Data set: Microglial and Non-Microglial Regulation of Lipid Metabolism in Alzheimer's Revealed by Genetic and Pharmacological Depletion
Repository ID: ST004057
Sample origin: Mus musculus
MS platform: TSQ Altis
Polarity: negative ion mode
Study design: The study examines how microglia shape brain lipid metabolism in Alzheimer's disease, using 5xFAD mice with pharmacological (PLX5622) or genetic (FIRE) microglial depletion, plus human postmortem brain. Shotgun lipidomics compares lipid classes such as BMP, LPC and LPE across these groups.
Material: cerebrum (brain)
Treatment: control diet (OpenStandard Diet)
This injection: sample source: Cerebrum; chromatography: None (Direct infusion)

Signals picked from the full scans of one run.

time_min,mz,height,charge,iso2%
0.45,730.9,1.9e4,-,-
0.45,895.0,1.3e4,-,-
0.47,664.8,1.3e4,-,-
0.47,622.6,8.8e3,-,-
0.80,960.1,6.5e3,-,-
0.82,803.9,1.2e4,-,-
0.83,992.3,1.1e4,-,-
0.83,714.7,7.6e3,-,-
0.83,610.8,6.7e3,-,-
0.84,753.8,1.3e4,-,-
0.84,672.8,1.0e4,-,-
0.84,626.2,8.3e3,-,-
0.84,895.5,7.7e3,-,-
0.86,790.0,1.8e4,-,-
0.86,614.0,1.1e4,-,-
0.86,959.5,9.6e3,-,-
0.86,954.0,8.3e3,-,-
0.86,671.7,6.3e3,-,-
0.86,605.9,5.3e3,-,-
0.87,738.8,2.0e4,-,-
0.87,965.6,1.6e4,-,-
0.87,779.3,1.4e4,-,-
0.87,868.0,1.1e4,-,-
0.87,636.4,8.8e3,-,-
0.87,873.9,7.3e3,-,-
0.87,621.8,5.8e3,-,-
0.87,743.1,5.6e3,-,-
0.88,760.5,1.6e4,-,-
0.88,946.4,1.5e4,-,-
0.88,954.8,1.4e4,-,-
0.88,631.5,9.8e3,-,-
0.88,871.0,9.3e3,-,-
0.88,696.4,8.2e3,-,-
0.90,761.0,1.9e4,-,-
0.90,782.8,1.6e4,-,-
0.90,892.9,1.6e4,-,-
0.90,660.1,1.1e4,-,-
0.90,952.1,9.0e3,-,-
0.90,653.0,8.6e3,-,-
0.90,630.3,7.8e3,-,-
